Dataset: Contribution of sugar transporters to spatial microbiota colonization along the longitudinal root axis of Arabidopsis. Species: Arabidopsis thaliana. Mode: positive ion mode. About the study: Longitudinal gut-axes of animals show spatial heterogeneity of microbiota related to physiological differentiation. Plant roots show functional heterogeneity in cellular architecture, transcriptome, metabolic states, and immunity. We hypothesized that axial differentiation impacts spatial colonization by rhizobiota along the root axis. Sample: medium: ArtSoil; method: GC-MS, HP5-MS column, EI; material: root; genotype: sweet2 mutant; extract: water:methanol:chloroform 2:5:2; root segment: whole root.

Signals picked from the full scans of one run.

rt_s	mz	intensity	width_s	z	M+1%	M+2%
938	218.1	7.4e3	2	-	-	-
938	110.1	2.2e3	2	-	-	-
938	162.0	1.7e3	2	-	-	-
938	191.1	5.5e3	2	-	-	-
938	169.0	5.4e3	2	-	-	-
938	331.1	2.9e3	2	-	-	-
938	259.1	2.2e3	2	1	28	-
942	282.1	6.8e3	2	1	31	10
942	238.1	4.3e3	2	1	21	-
942	169.0	2.9e3	2	-	-	-
942	307.1	2.3e3	3	1	35	-
942	292.1	4.5e3	2	-	-	-
942	305.1	5.8e3	2	-	-	-
942	333.1	5.6e3	2	1	34	21
942	205.1	5.1e3	4	-	-	-
942	319.1	4.6e3	4	1	34	26
942	306.1	2.0e3	3	-	-	-
942	293.1	1.7e3	2	-	-	-
943	318.1	1.9e3	2	-	-	-
944	201.1	2.3e3	3	-	-	-
944	234.0	5.6e3	2	1	23	10
944	204.1	8.9e3	2	-	-	-
944	206.0	3.0e3	2	-	-	-
944	264.0	3.0e3	2	-	-	-
944	220.1	2.7e3	2	-	-	-
947	143.0	2.8e3	2	-	-	-
948	144.0	2.4e3	2	-	-	-
948	232.0	2.0e3	2	-	-	-
953	339.1	1.7e3	2	-	-	-
953	221.0	5.9e3	2	1	24	14
953	156.0	3.8e3	2	-	-	-
953	155.0	2.1e3	2	-	-	-
953	354.1	2.2e3	1	1	35	23
953	140.0	1.6e3	2	-	-	-
955	292.1	1.9e3	2	-	-	-
956	333.1	3.5e3	2	-	-	-
956	189.1	1.2e4	3	-	-	-
956	359.1	3.9e3	2	1	29	-
956	190.0	3.0e3	3	-	-	-
956	116.0	2.7e3	3	-	-	-
956	188.0	2.1e3	2	-	-	-
956	174.0	1.6e3	3	-	-	-
957	100.0	8.0e3	3	-	-	-
957	374.1	3.4e3	2	1	32	28
957	101.0	3.4e3	3	-	-	-
960	130.0	5.3e3	2	-	-	-
960	232.1	3.2e3	2	-	-	-
960	84.0	2.6e3	3	-	-	-
960	115.0	2.6e3	4	-	-	-
960	132.0	2.6e3	3	-	-	-
960	215.0	2.4e3	8	-	-	-
960	142.0	2.2e3	2	-	-	-
960	228.0	2.0e3	2	-	-	-
960	201.0	1.7e3	2	-	-	-
960	241.0	1.6e3	2	-	-	-
960	227.0	7.0e3	2	-	-	-
960	257.1	5.8e3	2	-	-	-
960	186.0	4.9e3	2	-	-	-
960	202.0	4.6e3	2	-	-	-
960	233.1	3.9e3	3	1	25	-
960	158.0	3.6e3	2	-	-	-
960	171.0	3.4e3	3	-	-	-
960	213.0	3.2e3	2	-	-	-
960	102.0	2.2e3	3	-	-	-
960	188.0	2.2e3	3	-	-	-
960	185.0	2.0e3	2	-	-	-
960	128.0	2.0e3	2	-	-	-
960	156.0	2.0e3	3	-	-	-
960	170.0	1.7e3	3	-	-	-
960	216.0	1.6e3	4	-	-	-
960	383.1	3.6e3	2	1	34	18
960	172.0	1.8e3	2	-	-	-
960	144.0	1.6e3	2	-	-	-
961	437.2	6.4e3	12	1	47	-
961	187.0	6.7e3	2	-	-	-
962	299.0	1.7e3	2	1	28	-
962	439.2	1.6e3	10	-	-	-
963	308.1	9.7e3	2	-	-	-
963	309.1	3.5e3	3	-	-	-
963	118.0	1.8e3	6	-	-	-
963	91.0	4.0e3	8	-	-	-
964	347.1	1.9e3	7	-	-	-
965	262.1	6.9e3	4	-	-	-
965	119.0	4.3e3	7	-	-	-
965	248.0	3.3e3	4	-	-	-
965	250.0	2.0e3	4	-	-	-
965	278.1	1.7e3	4	-	-	-
965	351.1	3.6e3	4	1	35	-
965	263.0	2.7e3	5	-	-	-
965	466.2	1.8e3	5	1	47	-
965	307.1	1.1e4	5	-	-	-
965	277.1	4.7e3	5	-	-	-
965	261.0	3.9e3	4	-	-	-
965	104.0	3.2e3	5	-	-	-
965	453.2	1.6e3	3	-	-	-
966	320.1	6.9e3	5	-	-	-
966	72.1	2.8e3	11	-	-	-
966	345.1	2.7e3	4	-	-	-
966	105.0	2.5e3	9	-	-	-
966	173.0	2.5e3	4	-	-	-
